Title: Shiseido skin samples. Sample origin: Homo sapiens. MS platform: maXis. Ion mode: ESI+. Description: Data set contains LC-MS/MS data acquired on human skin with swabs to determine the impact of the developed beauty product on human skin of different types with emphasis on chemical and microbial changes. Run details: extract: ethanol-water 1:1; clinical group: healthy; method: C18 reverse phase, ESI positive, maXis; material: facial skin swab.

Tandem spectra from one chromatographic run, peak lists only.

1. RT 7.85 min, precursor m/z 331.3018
{"data": [[147.0806,20],[162.9026,29],[173.0972,20],[174.0299,24],[251.1995,24],[293.2679,23],[313.2926,4],[314.8221,18],[329.1975,23],[331.3050,100]]}

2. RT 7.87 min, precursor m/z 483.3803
{"data": [[97.0651,20],[135.0018,16],[137.1311,4],[207.0084,14],[213.0613,13],[221.1914,14],[235.8943,10],[253.1974,10],[322.3203,13],[362.2048,13],[406.9385,14],[423.3175,10],[463.9567,5],[465.3562,12],[481.3247,8],[481.3716,100],[483.3849,76]]}

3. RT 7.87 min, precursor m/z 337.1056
{"data": [[195.1010,17],[229.1103,10],[303.1958,9],[308.8662,16],[310.2594,4],[337.1077,100]]}

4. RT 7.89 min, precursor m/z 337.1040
{"data": [[256.2724,10],[278.0792,10],[335.1436,15],[337.1044,100]]}

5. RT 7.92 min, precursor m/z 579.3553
{"data": [[155.1019,6],[231.2168,5],[242.9928,6],[249.1059,4],[255.2169,2],[261.1088,4],[277.1993,4],[303.1245,5],[311.2904,5],[324.2918,6],[327.2204,7],[392.3416,5],[461.2908,3],[495.7157,6],[499.3994,100],[500.4042,19],[501.4020,4],[502.8889,2],[523.2709,5],[523.3319,5],[530.9735,8],[533.6664,3],[533.9675,4],[535.3921,5],[535.9834,8],[536.7776,2],[541.4083,4],[547.3532,3],[560.8677,2],[561.3698,4],[564.4490,2],[576.3409,4],[576.4248,5],[577.4238,17]]}

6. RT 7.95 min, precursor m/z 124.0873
{"data": [[123.0928,18],[124.0427,5],[124.0868,100],[124.2173,2],[124.2508,1]]}

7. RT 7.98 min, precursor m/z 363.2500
{"data": [[138.9986,10],[149.0855,9],[202.8985,6],[226.9507,6],[240.1223,8],[277.1522,8],[290.8538,8],[308.8661,7],[325.1335,8],[334.0899,7],[343.3184,2],[363.2484,100]]}

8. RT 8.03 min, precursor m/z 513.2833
{"data": [[80.0233,21],[93.0678,14],[131.0916,5],[146.1060,13],[159.1210,16],[181.0803,15],[189.1598,14],[191.1818,21],[192.1156,24],[197.1412,15],[203.1843,21],[227.1305,6],[228.1766,11],[233.0768,18],[241.0984,10],[256.2618,12],[257.2249,16],[264.2038,9],[274.1898,16],[344.2172,14],[371.9899,10],[393.3295,46],[395.3404,7],[399.2236,15],[411.3586,18],[434.0818,5],[477.2684,18],[481.3427,9],[485.3101,13],[510.3006,11],[511.3362,24],[511.3593,17],[513.2820,100]]}

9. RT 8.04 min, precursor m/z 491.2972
{"data": [[80.9463,8],[174.0066,10],[222.9070,12],[285.1604,9],[307.1511,3],[322.9665,5],[330.8828,4],[391.3640,15],[393.3411,5],[411.3477,100],[412.3499,24],[413.3484,8],[413.8911,5],[448.3718,6],[452.3142,13],[476.2942,6],[476.3991,4]]}

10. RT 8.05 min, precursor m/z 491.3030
{"data": [[125.0639,7],[151.0750,7],[194.9398,9],[235.1373,7],[316.2733,10],[317.1538,10],[378.9011,8],[393.3271,18],[394.3330,10],[411.1647,3],[411.2872,7],[411.3440,100],[412.0964,3],[412.3475,62],[412.9455,7],[416.4929,3],[452.7954,10],[488.3355,10],[489.3646,7]]}

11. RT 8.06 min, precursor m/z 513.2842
{"data": [[97.0974,2],[142.9387,8],[235.0907,3],[277.9854,1],[278.0851,2],[278.3312,3],[278.8894,2],[295.1170,3],[322.2748,4],[330.9525,4],[337.0997,4],[339.2662,6],[339.2788,7],[353.2350,7],[358.2257,1],[393.3416,16],[441.9933,6],[450.3430,7],[461.4941,1],[469.0298,4],[481.3595,3],[488.4103,2],[491.2855,3],[491.4100,1],[494.4310,5],[496.3555,4],[504.4824,1],[508.9574,3],[510.8541,8],[511.3562,3],[511.3964,13],[513.2859,100]]}

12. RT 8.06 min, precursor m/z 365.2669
{"data": [[184.8923,10],[319.2189,13],[333.3035,27],[365.2660,100]]}

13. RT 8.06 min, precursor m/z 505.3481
{"data": [[84.0869,29],[133.1036,21],[162.9410,19],[223.1306,23],[249.1023,21],[251.1837,19],[265.1717,12],[276.2047,22],[307.1443,12],[321.2447,13],[322.8744,18],[332.9748,10],[387.2791,22],[411.3325,18],[445.3106,22],[450.0217,15],[460.8712,10],[462.0119,15],[502.3319,13],[503.2654,26],[503.3475,45],[505.3522,100]]}

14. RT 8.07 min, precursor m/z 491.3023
{"data": [[121.1138,4],[150.1412,5],[160.9108,5],[240.1562,5],[241.1867,6],[284.0822,4],[285.2427,6],[314.1404,5],[321.1630,4],[329.2934,6],[354.3004,5],[383.3158,4],[392.3185,5],[393.3408,10],[393.3958,4],[407.8558,3],[410.9463,2],[411.3442,100],[411.7129,1],[412.2926,2],[412.3478,17],[412.7184,1],[413.3483,6],[414.4804,2],[414.8226,4],[428.3713,1],[448.3921,4],[451.3107,6],[452.2902,7],[453.4066,1],[471.3438,4],[476.2935,3],[489.3562,9],[491.2993,13]]}

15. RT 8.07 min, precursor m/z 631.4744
{"data": [[85.1010,6],[176.1412,7],[202.1335,9],[229.0856,6],[265.1621,2],[291.2065,5],[327.0812,5],[380.8531,4],[388.2384,11],[419.3202,6],[444.3483,4],[467.3448,8],[485.3109,5],[499.2835,6],[506.3027,6],[512.3986,4],[525.2996,4],[525.4092,3],[529.9805,6],[536.8093,3],[547.7997,8],[551.4535,8],[552.7020,4],[555.1068,2],[584.8755,12],[611.3381,4],[613.9578,4],[622.3872,7],[628.4363,4],[631.4747,100]]}

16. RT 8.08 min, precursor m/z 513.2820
{"data": [[142.9377,7],[144.9328,4],[178.1284,5],[179.1173,8],[195.0147,6],[205.1185,6],[212.1011,9],[227.0929,4],[229.1026,5],[233.0764,8],[258.1606,5],[267.1477,7],[275.2055,4],[297.0283,6],[308.2304,8],[312.2377,5],[325.2067,7],[354.2916,6],[365.3240,4],[377.8701,5],[393.3341,26],[394.3838,8],[404.2842,4],[405.7750,7],[433.3190,3],[455.2484,6],[459.7990,8],[474.3176,5],[479.3744,3],[495.3159,3],[508.5136,5],[510.3901,5],[511.2547,7],[511.3955,27],[513.2844,100]]}

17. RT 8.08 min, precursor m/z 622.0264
{"data": [[133.0890,10],[191.1449,6],[196.9471,6],[225.9279,7],[275.1702,7],[289.9418,6],[293.2143,5],[314.9829,11],[323.2375,6],[331.2376,8],[366.2386,8],[369.2368,7],[407.2122,6],[417.7203,5],[434.7136,6],[437.1997,6],[449.2742,5],[453.3285,7],[454.3061,5],[455.3366,7],[465.2132,6],[485.3530,7],[539.4756,7],[543.4232,10],[543.4448,10],[544.4282,14],[564.6859,5],[573.3431,13],[586.4135,6],[597.0966,8],[605.4273,7],[607.4427,6],[619.4462,12],[620.0156,5],[620.4534,7],[622.0353,100]]}

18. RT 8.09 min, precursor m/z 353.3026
{"data": [[99.0443,3],[159.0996,4],[183.1403,3],[220.0863,6],[227.1990,3],[279.1123,5],[331.3018,9],[334.8800,2],[335.2193,4],[349.3282,2],[351.1895,3],[351.2993,6],[353.3009,100]]}

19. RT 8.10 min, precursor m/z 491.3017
{"data": [[107.0493,11],[153.0885,6],[213.0102,9],[236.1442,5],[255.2335,6],[271.1484,6],[271.1986,6],[281.2090,6],[287.2024,7],[309.7700,8],[310.8240,7],[312.2947,8],[313.2729,15],[321.1985,7],[324.1005,8],[361.9987,2],[394.3258,6],[397.3205,8],[397.7324,4],[404.4214,6],[405.7773,4],[410.9840,6],[411.0619,6],[411.3430,100],[412.3489,19],[413.3487,12],[421.3381,6],[423.3124,6],[440.8174,1],[442.7638,4],[447.3676,10],[451.3409,5],[452.8026,12],[475.3173,4],[489.3641,6],[491.2965,10]]}

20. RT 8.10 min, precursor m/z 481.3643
{"data": [[103.0787,6],[103.1363,2],[111.1190,12],[116.0329,9],[163.1131,2],[167.1088,6],[181.0839,8],[184.9728,8],[191.1101,10],[205.1186,7],[207.1008,8],[245.1528,8],[424.3584,4],[442.2619,5],[465.3638,10],[465.4161,6],[466.3806,6],[479.3613,12],[479.4049,6],[479.7511,9],[481.3679,100]]}

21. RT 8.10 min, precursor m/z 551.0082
{"data": [[83.0756,43],[90.0543,39],[113.0626,42],[115.9663,81],[117.9593,100],[184.0923,47],[195.1032,52],[250.9171,27],[260.2401,32],[269.1783,57],[289.9364,38],[325.2689,56],[363.3004,35],[409.6980,36],[418.2832,27],[431.2745,53],[445.3587,31],[451.3421,34],[470.9414,39],[471.9699,30],[472.3791,32],[472.4307,43],[473.4760,45],[494.2439,39],[507.1953,33],[508.2531,22],[528.0063,59],[528.7198,44],[532.6736,24],[537.1450,23],[537.5128,41],[537.9561,45],[539.4896,48],[547.0074,49],[548.3558,61],[549.3696,88]]}

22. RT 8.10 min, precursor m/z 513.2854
{"data": [[123.0439,7],[125.0960,9],[133.1032,12],[142.9408,10],[149.0580,9],[167.1032,7],[197.1301,7],[202.0462,8],[210.0527,4],[230.0030,6],[256.0866,6],[267.0855,7],[285.2733,8],[285.8534,1],[299.9256,8],[300.0852,4],[327.2760,10],[367.2027,7],[383.2999,5],[393.3528,13],[393.9699,11],[426.8317,5],[451.3619,10],[474.1290,8],[492.7908,4],[494.4462,8],[497.3911,8],[511.3755,10],[511.4099,10],[513.2819,100]]}

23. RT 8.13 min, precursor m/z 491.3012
{"data": [[107.0871,20],[139.0407,18],[235.1641,16],[240.9349,12],[264.1714,22],[280.0996,11],[297.2059,7],[298.2144,14],[300.8823,17],[378.9276,19],[393.3409,28],[411.3422,100],[412.3440,12],[447.3350,11],[451.0666,7],[452.9551,7],[472.2414,15],[476.3306,12],[479.2629,5],[489.3456,24],[491.2970,20]]}

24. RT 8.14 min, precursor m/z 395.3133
{"data": [[83.0621,6],[271.1146,4],[297.1058,6],[309.1493,4],[327.2693,7],[329.1677,10],[393.2895,11],[393.4333,5],[395.3105,100]]}

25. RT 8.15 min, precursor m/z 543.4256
{"data": [[119.9511,7],[151.0949,6],[177.0979,7],[187.1274,6],[190.0083,5],[197.0880,8],[303.2239,7],[314.3119,9],[318.8554,5],[347.8558,3],[354.2898,4],[375.2636,7],[399.1869,3],[399.8521,6],[446.7159,5],[463.3998,5],[480.8731,3],[485.3698,5],[486.1015,4],[509.3660,6],[510.4789,6],[526.2650,3],[526.7421,3],[528.8339,4],[540.3904,5],[540.6591,2],[541.0125,1],[541.2493,4],[543.4216,100]]}

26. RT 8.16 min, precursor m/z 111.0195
{"data": [[90.5073,21],[98.9604,15],[99.5122,43],[99.5305,21],[99.5767,8],[100.0146,37],[100.5099,15],[108.5180,100],[109.1589,4],[109.5139,22]]}

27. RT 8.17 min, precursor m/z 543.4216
{"data": [[171.0351,6],[199.0930,5],[224.1879,4],[238.0896,5],[335.1510,4],[400.2941,4],[407.3550,5],[463.4293,1],[478.1497,2],[478.7547,1],[507.4033,5],[507.4964,5],[541.3466,4],[543.4226,100]]}

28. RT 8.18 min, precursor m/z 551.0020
{"data": [[115.9630,15],[117.9645,38],[127.0782,18],[133.0833,15],[180.9245,23],[208.9146,21],[221.1134,15],[243.0845,15],[246.0778,15],[257.9495,14],[260.2430,15],[264.8938,19],[269.9415,17],[272.2277,25],[293.2102,12],[311.2974,100],[329.0981,19],[392.9614,15],[405.3036,16],[447.3543,20],[466.2579,14],[472.2935,16],[481.3621,18],[493.3586,24],[504.6734,12],[527.9952,44],[528.4935,20],[529.1490,23],[532.4689,30],[533.0019,17],[533.3058,19],[538.0025,12],[539.5044,30],[549.3758,51],[549.4169,29],[549.4956,20]]}

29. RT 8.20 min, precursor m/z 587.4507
{"data": [[177.1089,19],[188.1546,6],[233.1190,8],[242.8500,4],[311.1949,2],[316.9457,2],[327.2083,9],[333.1707,2],[372.2478,10],[384.3173,10],[415.2382,9],[429.3844,10],[435.2414,7],[435.3669,15],[447.2525,3],[479.2525,8],[507.4232,18],[529.1836,4],[537.2700,7],[547.2897,6],[552.1779,6],[585.3848,4],[585.4352,7],[587.4456,100]]}

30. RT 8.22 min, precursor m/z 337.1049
{"data": [[189.0267,7],[192.1181,10],[196.8638,8],[255.1724,9],[313.0349,5],[335.2172,9],[337.1032,100]]}
